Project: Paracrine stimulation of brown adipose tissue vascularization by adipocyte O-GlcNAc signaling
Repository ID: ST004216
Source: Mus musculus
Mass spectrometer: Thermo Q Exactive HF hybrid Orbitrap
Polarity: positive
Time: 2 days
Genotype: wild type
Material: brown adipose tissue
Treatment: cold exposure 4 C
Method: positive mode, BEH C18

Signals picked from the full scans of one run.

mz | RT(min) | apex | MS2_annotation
357.2998 | 9.80 | 7.4e7 | MG 18:1, C21H40O4 [M+H]+
374.3264 | 9.80 | 6.9e7 | C21H44NO4+
339.2892 | 9.80 | 2.3e7 | C21H39O3+
335.1667 | 9.80 | 1.8e7 |
303.2294 | 9.80 | 1.7e7 |
256.2635 | 9.80 | 1.4e7 |
150.1126 | 9.80 | 9.9e6 |
319.1943 | 9.80 | 8.5e6 |
280.2635 | 9.80 | 7.8e6 |
599.4353 | 9.80 | 5.7e6 |
395.2557 | 9.80 | 5.6e6 |
281.2475 | 9.81 | 5.2e7 | C18H33O2+
263.2369 | 9.81 | 1.8e7 | C18H31O+
298.2740 | 9.81 | 6.7e6 |
308.2946 | 9.81 | 5.9e6 | C20H38NO+
228.1959 | 9.82 | 6.5e7 |
73.0649 | 9.82 | 2.3e7 |
408.3084 | 9.82 | 1.8e7 |
421.7828 | 9.82 | 7.4e6 |
242.2115 | 9.82 | 7.0e6 | C14H28NO2+
524.3716 | 9.83 | 2.3e8 | LPC 18:0, C26H54NO7P [M+H]+
546.3537 | 9.83 | 1.5e8 | C26H54NNaO7P+
87.0805 | 9.83 | 4.6e7 |
482.3245 | 9.85 | 1.7e7 |
101.0962 | 9.85 | 1.2e7 |
229.1411 | 9.85 | 1.2e7 |
353.2449 | 9.85 | 1.2e7 |
348.2896 | 9.85 | 1.1e7 |
331.2630 | 9.85 | 1.0e7 |
433.2851 | 9.87 | 9.9e6 |
87.0805 | 9.88 | 4.3e7 |
228.1959 | 9.89 | 3.1e7 |
408.3085 | 9.89 | 1.1e7 |
244.1908 | 9.89 | 6.7e6 | C13H26NO3+
75.0442 | 9.90 | 1.2e7 |
101.0962 | 9.90 | 1.3e7 |
307.2631 | 9.91 | 1.5e7 |
329.2450 | 9.91 | 6.9e6 |
361.1824 | 9.91 | 5.6e6 |
87.0806 | 9.92 | 4.7e7 |
229.1411 | 9.93 | 1.4e7 |
84.9598 | 9.93 | 6.0e6 |
116.9860 | 9.93 | 5.6e6 |
295.1943 | 9.97 | 6.6e6 |
284.2945 | 9.98 | 1.7e8 |
306.2765 | 9.98 | 1.0e8 |
341.3048 | 9.99 | 9.5e6 | C21H41O3+
134.1177 | 10.01 | 5.9e6 |
258.2428 | 10.01 | 5.9e6 |
310.3102 | 10.01 | 4.2e8 |
332.2921 | 10.01 | 2.3e8 |
283.2631 | 10.01 | 1.6e7 |
75.0442 | 10.01 | 1.4e7 |
101.0962 | 10.01 | 1.4e7 |
321.2099 | 10.01 | 1.1e7 |
150.1127 | 10.01 | 1.1e7 |
337.1823 | 10.01 | 9.9e6 |
619.6135 | 10.01 | 8.1e6 |
87.0805 | 10.02 | 5.0e7 |
73.0649 | 10.02 | 3.1e7 |
323.2579 | 10.03 | 1.2e7 |
381.2972 | 10.04 | 2.9e8 |
359.3155 | 10.04 | 7.9e7 | MG 18:0, C21H42O4 [M+H]+
376.3422 | 10.04 | 4.3e7 | C21H46NO4+
73.0649 | 10.04 | 3.1e7 |
341.3048 | 10.04 | 2.2e7 | C21H41O3+
739.6062 | 10.04 | 6.6e6 |
397.2714 | 10.04 | 6.3e6 |
87.0805 | 10.06 | 5.0e7 |
229.1411 | 10.08 | 1.5e7 |
75.0442 | 10.09 | 1.1e7 |
116.9860 | 10.10 | 7.2e6 |
73.0649 | 10.12 | 2.8e7 |
101.0962 | 10.12 | 1.4e7 |
87.0806 | 10.13 | 5.2e7 |
73.0649 | 10.13 | 3.1e7 |
141.9588 | 10.14 | 5.9e6 |
84.9598 | 10.15 | 8.5e6 |
87.0805 | 10.16 | 4.9e7 |
75.0442 | 10.20 | 1.3e7 |
116.9860 | 10.20 | 9.4e6 |
87.0805 | 10.23 | 5.1e7 |
229.1411 | 10.23 | 1.6e7 |
116.9861 | 10.23 | 9.8e6 |
141.9588 | 10.23 | 6.8e6 |
312.3260 | 10.24 | 1.0e7 | C20H42NO+
75.0442 | 10.27 | 1.3e7 |
360.3235 | 10.30 | 5.6e7 |
338.3416 | 10.31 | 9.5e7 |
87.0806 | 10.31 | 4.6e7 |
73.0649 | 10.32 | 3.2e7 |
101.0962 | 10.32 | 1.5e7 |
116.9860 | 10.32 | 1.0e7 |
87.0805 | 10.33 | 5.2e7 |
229.1411 | 10.33 | 1.7e7 |
84.9598 | 10.33 | 1.0e7 |
101.0962 | 10.37 | 1.4e7 |
75.0442 | 10.38 | 1.2e7 |
84.9598 | 10.40 | 1.1e7 |
87.0805 | 10.41 | 5.1e7 |
101.0962 | 10.41 | 1.4e7 |
116.9860 | 10.41 | 1.1e7 |
141.9588 | 10.41 | 6.9e6 |
73.0649 | 10.42 | 3.0e7 |
132.9584 | 10.45 | 6.1e6 |
75.0442 | 10.46 | 1.3e7 |
101.0963 | 10.48 | 1.3e7 |
84.9598 | 10.48 | 1.1e7 |
87.0806 | 10.51 | 4.9e7 |
73.0649 | 10.51 | 3.1e7 |
73.0649 | 10.53 | 2.8e7 |
87.0805 | 10.54 | 5.1e7 |
101.0962 | 10.54 | 1.4e7 |
84.9598 | 10.54 | 1.2e7 |
116.9861 | 10.55 | 1.0e7 |
150.1127 | 10.55 | 6.6e6 |
141.9588 | 10.55 | 6.5e6 |
84.9599 | 10.56 | 1.1e7 |
229.1412 | 10.57 | 1.6e7 |
87.0805 | 10.58 | 5.1e7 |
73.0649 | 10.58 | 3.0e7 |
75.0442 | 10.58 | 1.3e7 |
101.0962 | 10.62 | 1.4e7 |
75.0442 | 10.62 | 1.2e7 |
141.9588 | 10.62 | 6.6e6 |
150.1127 | 10.62 | 6.6e6 |
116.9861 | 10.63 | 1.1e7 |
73.0649 | 10.64 | 2.9e7 |
229.1411 | 10.67 | 1.7e7 |
75.0442 | 10.67 | 1.3e7 |
132.9584 | 10.67 | 5.9e6 |
73.0649 | 10.70 | 2.9e7 |
116.9861 | 10.70 | 1.1e7 |
84.9598 | 10.70 | 1.2e7 |
101.0962 | 10.71 | 1.3e7 |
75.0442 | 10.72 | 1.2e7 |
141.9588 | 10.72 | 6.3e6 |
87.0806 | 10.76 | 4.7e7 |
73.0649 | 10.76 | 2.9e7 |
84.9598 | 10.76 | 1.2e7 |
229.1412 | 10.77 | 1.7e7 |
116.9861 | 10.77 | 1.3e7 |
150.1127 | 10.78 | 6.6e6 |
87.0805 | 10.80 | 5.4e7 |
101.0963 | 10.80 | 1.4e7 |
73.0649 | 10.85 | 2.8e7 |
141.9588 | 10.86 | 5.9e6 |
73.0649 | 10.87 | 3.0e7 |
84.9598 | 10.87 | 1.2e7 |
87.0805 | 10.88 | 5.1e7 |
75.0442 | 10.88 | 1.4e7 |
101.0962 | 10.89 | 1.4e7 |
73.0649 | 10.90 | 2.9e7 |
116.9861 | 10.91 | 1.2e7 |
84.9598 | 10.94 | 1.3e7 |
116.9861 | 10.94 | 1.2e7 |
150.1127 | 10.94 | 7.1e6 |
132.9584 | 10.94 | 6.0e6 |
134.1177 | 10.94 | 5.6e6 |
87.0805 | 10.95 | 4.9e7 |
229.1412 | 10.95 | 1.7e7 |
73.0649 | 10.95 | 2.9e7 |
87.0806 | 10.97 | 5.0e7 |
73.0649 | 10.97 | 2.9e7 |
87.0805 | 11.01 | 5.2e7 |
150.1127 | 11.02 | 6.5e6 |
73.0649 | 11.05 | 3.1e7 |
101.0962 | 11.05 | 1.4e7 |
116.9861 | 11.05 | 1.3e7 |
229.1411 | 11.11 | 1.7e7 |
116.9860 | 11.11 | 1.3e7 |
73.0649 | 11.14 | 2.9e7 |
782.5690 | 11.17 | 1.0e7 |
87.0805 | 11.18 | 5.1e7 |
73.0649 | 11.20 | 3.0e7 |
101.0963 | 11.22 | 1.4e7 |
87.0805 | 11.22 | 5.0e7 |
84.9598 | 11.22 | 1.3e7 |
73.0649 | 11.23 | 2.7e7 |
116.9860 | 11.23 | 1.2e7 |
134.1177 | 11.23 | 5.7e6 |
229.1412 | 11.24 | 1.6e7 |
150.1127 | 11.24 | 6.6e6 |
84.9599 | 11.25 | 1.3e7 |
73.0649 | 11.27 | 2.9e7 |
87.0806 | 11.29 | 4.8e7 |
132.9584 | 11.29 | 5.6e6 |
116.9861 | 11.30 | 1.3e7 |
73.0649 | 11.31 | 3.0e7 |
229.1412 | 11.31 | 1.6e7 |
101.0962 | 11.31 | 1.5e7 |
87.0805 | 11.32 | 5.1e7 |
84.9598 | 11.32 | 1.3e7 |
84.9598 | 11.34 | 1.3e7 |
75.0442 | 11.36 | 1.2e7 |
73.0649 | 11.38 | 3.0e7 |
229.1411 | 11.39 | 1.6e7 |
73.0649 | 11.41 | 2.9e7 |
75.0442 | 11.41 | 1.2e7 |
116.9861 | 11.44 | 1.2e7 |
150.1127 | 11.44 | 5.9e6 |
87.0805 | 11.45 | 5.2e7 |
73.0649 | 11.45 | 3.0e7 |
75.0442 | 11.45 | 1.3e7 |
229.1412 | 11.46 | 1.7e7 |
132.9584 | 11.46 | 5.5e6 |
84.9598 | 11.47 | 1.3e7 |
73.0649 | 11.50 | 2.9e7 |
758.5686 | 11.50 | 1.7e7 | PC 34:2, C42H80NO8P [M+H]+
87.0806 | 11.52 | 4.9e7 |
229.1412 | 11.54 | 1.5e7 |
229.1411 | 11.58 | 1.6e7 |
784.5848 | 11.58 | 7.3e6 |
87.0806 | 11.59 | 4.9e7 |
87.0805 | 11.61 | 5.0e7 |
101.0962 | 11.61 | 1.4e7 |
75.0442 | 11.61 | 1.3e7 |
84.9598 | 11.61 | 1.3e7 |
229.1411 | 11.62 | 1.6e7 |
84.9598 | 11.65 | 1.3e7 |
87.0806 | 11.67 | 5.1e7 |
229.1412 | 11.67 | 1.7e7 |
116.9861 | 11.67 | 1.4e7 |
84.9599 | 11.67 | 1.3e7 |
75.0442 | 11.67 | 1.2e7 |
84.9598 | 11.70 | 1.3e7 |
101.0962 | 11.71 | 1.4e7 |
75.0442 | 11.71 | 1.3e7 |
87.0806 | 11.73 | 5.0e7 |
150.1127 | 11.73 | 6.8e6 |
73.0649 | 11.74 | 2.7e7 |
101.0963 | 11.74 | 1.2e7 |
87.0806 | 11.75 | 5.0e7 |
84.9598 | 11.76 | 1.3e7 |
101.0962 | 11.79 | 1.4e7 |
75.0442 | 11.79 | 1.3e7 |
116.9861 | 11.79 | 1.3e7 |
116.9861 | 11.81 | 1.3e7 |
84.9598 | 11.84 | 1.3e7 |
116.9860 | 11.84 | 1.3e7 |
87.0806 | 11.85 | 5.2e7 |
73.0649 | 11.85 | 3.1e7 |
229.1412 | 11.85 | 1.7e7 |
101.0963 | 11.88 | 1.4e7 |
84.9598 | 11.90 | 1.3e7 |
116.9860 | 11.90 | 1.1e7 |
75.0442 | 11.91 | 1.3e7 |
73.0649 | 11.94 | 2.9e7 |
229.1412 | 11.94 | 1.7e7 |
229.1412 | 11.98 | 1.6e7 |
84.9598 | 11.99 | 1.3e7 |
132.9584 | 11.99 | 5.5e6 |
73.0649 | 12.00 | 3.0e7 |
116.9861 | 12.00 | 1.1e7 |
73.0649 | 12.02 | 3.0e7 |
84.9598 | 12.03 | 1.3e7 |
75.0442 | 12.05 | 1.3e7 |
87.0805 | 12.06 | 5.2e7 |
116.9861 | 12.07 | 1.4e7 |
75.0442 | 12.07 | 1.3e7 |
229.1412 | 12.08 | 1.7e7 |
84.9598 | 12.08 | 1.4e7 |
73.0649 | 12.09 | 3.0e7 |
87.0806 | 12.10 | 5.1e7 |
116.9861 | 12.11 | 1.3e7 |
73.0649 | 12.12 | 2.9e7 |
229.1412 | 12.12 | 1.6e7 |
87.0806 | 12.16 | 4.8e7 |
786.6003 | 12.17 | 1.7e7 | PC 36:2, C44H84NO8P [M+H]+
101.0963 | 12.20 | 1.2e7 |
87.0806 | 12.22 | 5.0e7 |
229.1412 | 12.22 | 1.6e7 |
75.0442 | 12.23 | 1.3e7 |
87.0805 | 12.24 | 5.0e7 |
73.0649 | 12.24 | 3.0e7 |
101.0962 | 12.25 | 1.4e7 |
87.0806 | 12.29 | 4.8e7 |
134.1177 | 12.30 | 5.7e6 |
73.0649 | 12.33 | 3.0e7 |
101.0962 | 12.33 | 1.4e7 |
75.0442 | 12.34 | 1.3e7 |
84.9598 | 12.35 | 1.4e7 |
132.9584 | 12.35 | 5.7e6 |
87.0805 | 12.36 | 4.9e7 |
229.1412 | 12.36 | 1.7e7 |
116.9861 | 12.36 | 1.4e7 |
101.0962 | 12.36 | 1.4e7 |
150.1127 | 12.36 | 7.0e6 |
161.0123 | 12.36 | 5.9e6 |
84.9598 | 12.39 | 1.4e7 |
73.0649 | 12.44 | 2.9e7 |
229.1412 | 12.44 | 1.7e7 |
116.9861 | 12.44 | 1.5e7 |
101.0962 | 12.44 | 1.4e7 |
73.0649 | 12.49 | 2.7e7 |
87.0806 | 12.51 | 5.2e7 |
73.0649 | 12.51 | 3.1e7 |
229.1412 | 12.51 | 1.7e7 |
75.0442 | 12.51 | 1.4e7 |
150.1127 | 12.51 | 6.6e6 |
116.9861 | 12.53 | 1.3e7 |
87.0806 | 12.55 | 4.9e7 |
84.9598 | 12.56 | 2.4e7 |
133.0348 | 12.56 | 7.4e6 |
132.9584 | 12.56 | 6.2e6 |
87.0806 | 12.57 | 5.0e7 |
116.9860 | 12.57 | 4.2e7 |
177.0073 | 12.57 | 6.9e6 |
131.9616 | 12.58 | 3.2e7 |
161.0123 | 12.58 | 2.3e7 |
84.9598 | 12.59 | 1.2e8 |
87.0806 | 12.59 | 4.9e7 |
102.9704 | 12.59 | 5.8e6 |
101.0085 | 12.60 | 9.6e6 |
116.9860 | 12.61 | 1.8e8 |
84.9598 | 12.61 | 1.8e8 |
161.0123 | 12.61 | 4.0e7 |
149.0123 | 12.61 | 2.6e7 |
134.9966 | 12.61 | 1.7e7 |
140.9619 | 12.61 | 1.2e7 |
125.9864 | 12.61 | 1.2e7 |
177.0073 | 12.61 | 9.4e6 |
133.0347 | 12.61 | 9.3e6 |
102.9704 | 12.61 | 7.9e6 |
163.9878 | 12.61 | 7.2e6 |
88.9527 | 12.61 | 6.0e6 |
214.9178 | 12.62 | 1.3e7 |
229.1412 | 12.62 | 1.3e7 |
134.9588 | 12.62 | 1.2e7 |
144.9810 | 12.62 | 1.1e7 |
164.9847 | 12.62 | 1.1e7 |
143.9592 | 12.62 | 6.5e6 |
182.9026 | 12.62 | 6.4e6 |
229.8932 | 12.62 | 6.0e6 |
127.9795 | 12.62 | 5.5e6 |
116.9861 | 12.63 | 1.3e8 |
131.9616 | 12.63 | 2.9e7 |
230.8901 | 12.63 | 1.1e7 |
99.9353 | 12.63 | 7.2e6 |
97.9689 | 12.63 | 6.3e6 |
150.9690 | 12.63 | 5.8e6 |
161.0123 | 12.64 | 3.4e7 |
120.9791 | 12.64 | 7.8e6 |
132.9584 | 12.64 | 4.3e7 |
141.9588 | 12.64 | 3.3e7 |
166.9850 | 12.64 | 1.3e7 |
175.9855 | 12.64 | 8.9e6 |
130.9878 | 12.64 | 7.3e6 |
173.9851 | 12.64 | 6.4e6 |
84.9598 | 12.65 | 1.5e8 |
129.0304 | 12.65 | 1.7e7 |
145.9546 | 12.65 | 6.8e6 |
106.9639 | 12.65 | 5.5e6 |
132.9585 | 12.67 | 4.0e7 |
98.9615 | 12.67 | 7.6e6 |
136.9543 | 12.67 | 7.2e6 |
129.0304 | 12.68 | 2.1e7 |
84.9598 | 12.71 | 9.8e7 |
116.9860 | 12.71 | 4.8e7 |
132.9585 | 12.71 | 3.6e7 |
101.0962 | 12.72 | 1.4e7 |
87.0806 | 12.73 | 5.3e7 |
73.0649 | 12.73 | 2.9e7 |
98.9615 | 12.74 | 6.2e6 |
75.0442 | 12.76 | 1.4e7 |
118.9792 | 12.76 | 9.8e6 |
73.0649 | 12.77 | 3.1e7 |
129.0304 | 12.77 | 2.4e7 |
176.9847 | 12.78 | 8.3e6 |
173.9851 | 12.79 | 6.1e6 |
127.0348 | 12.80 | 1.8e7 |
142.9496 | 12.80 | 9.9e6 |
87.0806 | 12.82 | 5.0e7 |
73.0649 | 12.82 | 3.0e7 |
141.9589 | 12.82 | 2.8e7 |
101.0963 | 12.83 | 1.4e7 |
161.0123 | 12.83 | 1.1e7 |
87.0806 | 12.84 | 5.2e7 |
132.9585 | 12.84 | 3.7e7 |
127.0348 | 12.84 | 3.4e7 |
140.9527 | 12.84 | 2.7e7 |
149.9530 | 12.84 | 1.7e7 |
141.0504 | 12.84 | 1.6e7 |
142.9496 | 12.84 | 1.6e7 |
75.0442 | 12.84 | 1.3e7 |
123.0034 | 12.84 | 1.2e7 |
155.0297 | 12.84 | 9.7e6 |
73.0649 | 12.85 | 3.1e7 |
134.9588 | 12.85 | 1.6e7 |
143.9592 | 12.85 | 1.4e7 |
153.9487 | 12.85 | 8.8e6 |
172.9790 | 12.85 | 6.9e6 |
139.0548 | 12.88 | 9.4e6 |
125.0392 | 12.88 | 9.1e6 |
141.9588 | 12.90 | 1.8e7 |
116.9860 | 12.90 | 1.7e7 |
149.9976 | 12.90 | 9.7e6 |
104.9635 | 12.90 | 6.3e6 |
168.0081 | 12.90 | 5.6e6 |
84.9598 | 12.91 | 1.5e7 |
